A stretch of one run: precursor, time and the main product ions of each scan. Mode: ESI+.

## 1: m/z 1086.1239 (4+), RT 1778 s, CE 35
605.3363:11%
654.0144:8%
710.2502:13%
711.0828:8%
714.0237:28%
767.1848:12%
769.0564:12%
777.9734:38%
834.3564:7%
835.1279:8%
924.3739:7%
936.9570:8%
948.2325:15%
955.6254:7%
1029.5201:20%
1030.1964:15%
1036.3477:5%
1044.8243:41%
1135.7350:8%
1136.7150:5%
1142.0784:8%
1209.5034:27%
1210.6207:8%
1264.7236:13%
1337.3862:15%
1393.9445:27%
1404.9098:99%
1405.9747:10%
1426.7177:12%
1427.7450:7%
1458.0165:39%
1461.8738:5%
1532.8470:5%
1554.6027:5%
1566.5389:100%
1567.3544:11%

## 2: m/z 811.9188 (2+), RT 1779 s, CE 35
308.2539:3%
439.3363:2%
666.2685:9%
667.1183:11%
671.7843:3%
680.1736:25%
680.9658:48%
723.1808:12%
723.9731:3%
728.4833:5%
736.8099:52%
737.5117:100%
738.4780:4%
789.0246:29%
794.2881:13%
994.4164:2%
995.5203:2%
996.5793:4%
1065.3640:4%
1066.4000:6%
1067.4675:7%
1164.5054:6%
1165.5365:13%
1166.5234:13%
1167.4730:3%
1221.5354:2%
1222.6377:7%
1223.5977:8%
1360.5251:2%

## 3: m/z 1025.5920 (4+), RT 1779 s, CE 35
587.9094:5%
678.9731:5%
716.4449:8%
734.3169:53%
735.0906:4%
770.3708:3%
826.8728:8%
845.4791:15%
863.2883:100%
878.4559:8%
896.2970:30%
905.4185:3%
907.2363:3%
914.5675:5%
916.4087:8%
922.4031:4%
942.8785:11%
943.9799:8%
956.3474:3%
985.2054:7%
991.3356:3%
999.4177:12%
1007.1060:11%
1041.6014:6%
1098.9834:5%
1106.5322:8%
1107.4010:4%
1135.9392:8%
1143.7471:5%
1155.2246:16%
1156.2153:3%
1171.2577:4%
1199.0293:5%
1248.6489:8%
1249.6527:8%
1284.0935:7%

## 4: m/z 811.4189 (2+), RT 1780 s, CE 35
666.1894:9%
666.9185:4%
671.5621:2%
680.2191:38%
680.8863:7%
722.8119:10%
723.5365:3%
728.0004:6%
736.9375:100%
737.9366:3%
788.5015:17%
789.3602:2%
793.2712:2%
793.9876:8%
995.3397:2%
1065.4559:4%
1066.4525:6%
1164.4894:5%
1165.4945:15%
1166.5498:3%
1221.4723:2%
1222.5234:7%

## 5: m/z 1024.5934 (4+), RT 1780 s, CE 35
426.4228:46%
445.4041:18%
626.3403:12%
727.9632:14%
733.1243:31%
745.2224:30%
792.7849:32%
813.1150:23%
832.6281:100%
868.3101:22%
951.6127:80%
1006.4614:23%
1097.5951:100%
1098.4110:60%
1198.8118:58%
1199.4468:12%
1239.0609:58%
1242.7533:68%
1248.2103:46%
1304.6443:13%
1395.9895:97%

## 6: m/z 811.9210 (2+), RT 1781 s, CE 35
308.2065:2%
666.6483:16%
679.9355:10%
680.7418:44%
681.4272:9%
722.9407:6%
723.5994:12%
728.2093:6%
728.9564:2%
736.6802:32%
737.4255:100%
738.4675:2%
788.9871:24%
794.0784:13%
795.0778:3%
802.6214:4%
995.4121:3%
996.6194:3%
1065.4202:3%
1066.5569:5%
1067.5304:6%
1164.4760:5%
1165.5103:11%
1166.5081:15%
1167.5010:3%
1221.5996:3%
1222.5529:4%
1223.5076:7%
1224.5563:2%

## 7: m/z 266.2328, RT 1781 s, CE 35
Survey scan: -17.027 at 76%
138.1529:4%
166.1052:12%
167.0253:8%
174.0003:7%
195.0439:2%
201.9333:66%
203.0305:6%
219.9335:3%
222.8149:7%
224.9585:4%
238.0130:100%
249.0670:64%
256.7597:2%
257.7915:9%

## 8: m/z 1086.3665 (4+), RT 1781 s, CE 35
534.7316:7%
548.9023:9%
605.3582:12%
702.0105:5%
713.8763:12%
714.5510:9%
766.7993:8%
767.5232:6%
769.3798:11%
770.0355:5%
777.9329:32%
799.3481:7%
936.7896:5%
948.2454:13%
1029.2920:10%
1030.0359:14%
1035.9949:5%
1044.7721:37%
1135.7080:8%
1142.0527:7%
1142.9480:5%
1209.5775:23%
1210.5037:9%
1223.6652:5%
1228.9219:19%
1337.1847:4%
1384.9423:8%
1393.9586:17%
1404.9244:100%
1405.9152:11%
1426.5338:7%
1458.0972:20%
1461.6595:5%
1558.4470:5%
1566.5797:95%
1567.3866:8%

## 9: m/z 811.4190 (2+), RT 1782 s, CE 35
308.3104:3%
666.5207:14%
679.8544:10%
680.5399:52%
681.4890:3%
722.4116:4%
723.0411:16%
727.9101:5%
728.5760:4%
736.7808:100%
737.5502:41%
788.5402:26%
793.5730:9%
794.4149:4%
994.6328:2%
995.4692:6%
1065.5583:3%
1066.5128:6%
1164.5000:9%
1165.5410:19%
1166.6433:6%
1221.4535:3%
1222.5405:8%
1223.6472:2%

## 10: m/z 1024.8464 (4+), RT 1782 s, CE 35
476.4050:7%
622.8044:6%
661.6517:12%
692.4651:11%
716.7234:12%
718.4553:5%
734.3404:93%
776.6201:4%
783.7322:10%
802.0293:11%
845.3201:4%
863.3146:100%
878.5859:7%
888.2782:8%
896.5469:4%
914.1553:13%
923.3075:8%
942.9714:9%
950.2036:4%
953.1885:13%
1000.6012:18%
1001.6355:6%
1007.1953:7%
1098.7678:10%
1171.5122:14%
1177.4316:10%
1190.5565:8%
1203.9175:12%
1215.4399:5%
1240.1410:7%
1248.5200:14%
1249.1619:15%
1289.0706:4%
1305.0831:5%
1401.8774:5%
1407.5244:7%

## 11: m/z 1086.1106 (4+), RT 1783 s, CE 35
605.1973:20%
653.9299:7%
710.4689:13%
713.8204:28%
714.4805:18%
766.8102:14%
769.2666:10%
778.0569:49%
834.3728:16%
850.7852:8%
924.4663:8%
942.8392:6%
948.0721:8%
1029.4075:22%
1030.0994:13%
1036.7115:6%
1044.6479:41%
1062.8553:6%
1135.7992:6%
1142.4468:8%
1209.5986:35%
1210.7458:11%
1228.9161:21%
1264.4152:14%
1337.5204:12%
1351.7115:7%
1393.4708:13%
1394.1456:13%
1398.8470:6%
1404.8979:100%
1426.6412:12%
1457.9727:25%
1461.4142:11%
1518.2271:7%
1566.5634:89%
1567.4658:8%

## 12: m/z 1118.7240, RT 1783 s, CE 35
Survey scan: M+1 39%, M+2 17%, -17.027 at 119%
667.1500:9%
921.2985:100%
943.2832:23%
982.4727:26%
1063.0107:26%
1100.2043:11%

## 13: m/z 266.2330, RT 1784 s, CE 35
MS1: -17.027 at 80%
138.0045:4%
166.0746:11%
166.8912:4%
174.0153:5%
195.0910:3%
201.9778:56%
220.9649:2%
222.2550:9%
223.0770:5%
235.1625:2%
238.0373:100%
239.1505:3%
248.1014:7%
249.1736:85%

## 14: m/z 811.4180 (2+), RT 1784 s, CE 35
308.1942:3%
666.1583:10%
666.9490:3%
680.3477:54%
681.3354:3%
723.0233:15%
728.4454:5%
736.3074:12%
736.9803:100%
737.9121:8%
788.2905:13%
788.9511:10%
793.6121:10%
794.6047:3%
802.1266:4%
995.4523:3%
1065.5631:5%
1066.5105:6%
1164.5247:8%
1165.5658:15%
1166.5157:7%
1221.6691:5%
1222.5859:11%
1223.6937:2%

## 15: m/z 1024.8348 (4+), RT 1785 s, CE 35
734.4026:20%
780.4154:12%
799.7467:36%
800.9773:10%
863.0396:21%
884.2675:19%
998.8698:25%
1000.2458:25%
1050.5967:52%
1098.4349:23%
1155.4194:83%
1248.7620:14%
1293.5371:100%
1395.8518:26%

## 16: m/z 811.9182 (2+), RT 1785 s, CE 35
666.2386:7%
667.1298:10%
680.1678:19%
680.9653:44%
722.6949:4%
723.5023:10%
728.1181:4%
728.9418:3%
736.6740:30%
737.4443:100%
738.3760:4%
780.5776:3%
788.9853:21%
793.8004:6%
794.5791:8%
802.4017:2%
996.5134:3%
1066.4639:4%
1067.5261:5%
1164.5776:4%
1165.4705:6%
1166.5184:14%
1167.3964:3%
1222.6276:4%
1223.4945:4%

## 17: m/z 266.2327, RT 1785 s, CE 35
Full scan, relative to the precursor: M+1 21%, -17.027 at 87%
166.0233:16%
167.0486:4%
174.1456:8%
194.9584:4%
202.0576:67%
203.1057:2%
223.2790:2%
237.9915:100%
249.1226:32%
257.8421:10%

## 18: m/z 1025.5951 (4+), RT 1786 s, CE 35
614.2421:17%
669.8565:27%
792.1212:15%
822.6504:15%
851.7174:18%
863.4708:14%
885.5277:9%
894.1570:47%
894.8809:49%
895.6121:34%
914.2372:15%
915.2958:35%
918.4130:16%
942.4369:69%
943.1942:92%
974.8411:11%
992.0028:17%
1001.6523:13%
1007.4397:49%
1050.2329:21%
1050.9681:11%
1098.0117:32%
1106.5139:40%
1107.3862:100%
1126.8975:16%
1135.1355:33%
1155.4150:19%
1157.6125:13%
1198.5085:45%
1200.2401:13%
1227.5895:12%
1248.4972:11%
1249.3259:59%
1312.5553:34%
1485.7231:11%
1741.8004:11%

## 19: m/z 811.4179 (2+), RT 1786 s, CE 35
666.3604:9%
667.0158:3%
680.3659:47%
681.3155:2%
722.9460:10%
728.1334:5%
736.9411:100%
738.0259:4%
788.3178:12%
788.9317:6%
793.5853:8%
794.5861:3%
802.1415:3%
995.4854:3%
1065.4414:3%
1066.4827:6%
1067.5807:2%
1164.4524:7%
1165.5293:14%
1166.5432:5%
1221.5789:2%
1222.5649:5%

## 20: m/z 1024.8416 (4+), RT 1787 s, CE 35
371.5866:18%
397.9973:20%
828.9198:17%
839.1348:20%
951.3981:37%
1006.5403:44%
1154.9021:92%
1249.4561:100%

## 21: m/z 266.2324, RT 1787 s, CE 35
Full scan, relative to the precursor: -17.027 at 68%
136.1340:2%
138.0525:4%
166.0835:14%
167.0775:8%
174.0954:9%
195.0928:3%
201.9946:72%
222.1666:6%
223.0722:6%
237.9746:100%
239.0605:2%
248.2250:9%
249.0921:47%
257.7496:3%

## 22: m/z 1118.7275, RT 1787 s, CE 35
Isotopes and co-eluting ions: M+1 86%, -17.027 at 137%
356.2764:100%
480.1575:94%
663.4568:88%
666.1428:32%
962.7178:75%
1031.6830:25%
1040.6219:57%

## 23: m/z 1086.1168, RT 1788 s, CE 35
469.7214:13%
548.5636:34%
549.1851:12%
605.5599:14%
696.5951:34%
701.3799:10%
705.5497:23%
710.3562:21%
713.8560:55%
748.9014:14%
766.9471:22%
769.1359:77%
778.0226:52%
793.5828:12%
824.8916:11%
834.4203:10%
867.2440:12%
876.0994:11%
891.0519:12%
910.2026:20%
916.6938:16%
923.9757:29%
929.1233:15%
948.1262:23%
961.5194:11%
974.6588:15%
1012.8899:21%
1013.8055:11%
1029.3889:100%
1030.0146:13%
1035.2178:16%
1040.6393:19%
1044.6028:54%
1062.3077:17%
1068.5905:35%
1078.3983:13%

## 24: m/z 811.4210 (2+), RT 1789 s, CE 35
308.0902:3%
666.2292:13%
667.0717:4%
680.2589:51%
681.0173:20%
722.8876:18%
723.6151:4%
728.3929:2%
736.8109:100%
737.4631:37%
788.5103:28%
793.6829:11%
802.1321:3%
995.3937:3%
1065.4858:3%
1066.4415:8%
1067.5046:3%
1164.4861:11%
1165.5308:21%
1166.5969:6%
1221.5835:3%
1222.5493:9%
1223.5774:3%

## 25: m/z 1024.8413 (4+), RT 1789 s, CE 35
539.3748:8%
600.3451:38%
862.5219:9%
874.4010:24%
968.3208:53%
986.4778:15%
1209.4557:17%
1239.3489:29%
1248.0602:100%

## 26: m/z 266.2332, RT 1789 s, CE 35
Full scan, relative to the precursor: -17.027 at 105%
138.0204:3%
166.0567:8%
167.0380:10%
174.0774:5%
174.9520:2%
202.0677:49%
222.1455:6%
223.0621:9%
238.0329:100%
248.9769:49%
256.8668:3%
257.7496:5%

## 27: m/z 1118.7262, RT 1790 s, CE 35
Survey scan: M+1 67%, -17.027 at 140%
556.6284:21%
660.2029:38%
663.1438:86%
665.9924:25%
740.0385:100%
809.4423:14%
821.3413:14%
838.3287:42%
956.4456:9%
999.3881:14%
1025.2092:25%
1037.3489:40%
1079.9307:39%
1080.6504:32%

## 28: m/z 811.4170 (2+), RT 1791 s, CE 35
308.2238:3%
456.2560:2%
666.3702:17%
679.8530:12%
680.6445:53%
722.7620:12%
723.4293:5%
728.2038:7%
736.7644:100%
737.4718:27%
788.4439:22%
793.6396:11%
794.3680:4%
801.8333:5%
994.4831:3%
995.4993:4%
1065.3684:4%
1066.4583:7%
1164.5110:8%
1165.4827:19%
1166.5277:5%
1221.5044:3%
1222.5044:9%
1223.5791:2%

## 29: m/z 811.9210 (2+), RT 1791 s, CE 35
666.8845:14%
679.7498:4%
680.7040:47%
681.4549:11%
722.7661:4%
723.4424:12%
727.6462:3%
728.6323:4%
736.6409:27%
737.4739:100%
738.5137:3%
781.0045:2%
788.7755:17%
789.4573:8%
794.2159:11%
795.2267:2%
802.6064:6%
994.4643:2%
996.5915:3%
1065.4407:2%
1066.5793:5%
1067.4993:5%
1164.6481:4%
1165.5422:11%
1166.4832:12%
1167.6134:4%
1222.6818:5%
1223.6345:5%

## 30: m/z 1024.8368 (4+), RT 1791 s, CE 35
553.1976:11%
570.2406:58%
681.1834:11%
844.1340:13%
861.2454:30%
868.4796:77%
877.6893:60%
895.1721:44%
938.6924:17%
964.2473:47%
970.6448:100%
974.8230:52%
978.3064:6%
1006.2372:39%
1118.9872:43%
1198.1606:32%
1249.1829:27%
1440.5143:25%

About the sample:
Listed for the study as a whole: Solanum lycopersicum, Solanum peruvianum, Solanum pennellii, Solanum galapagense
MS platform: LTQ-FT (Thermo Fisher Scientific)
Sample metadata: cultivar: LA0716; tissue: fruit; organism: Solanum pennellii
Data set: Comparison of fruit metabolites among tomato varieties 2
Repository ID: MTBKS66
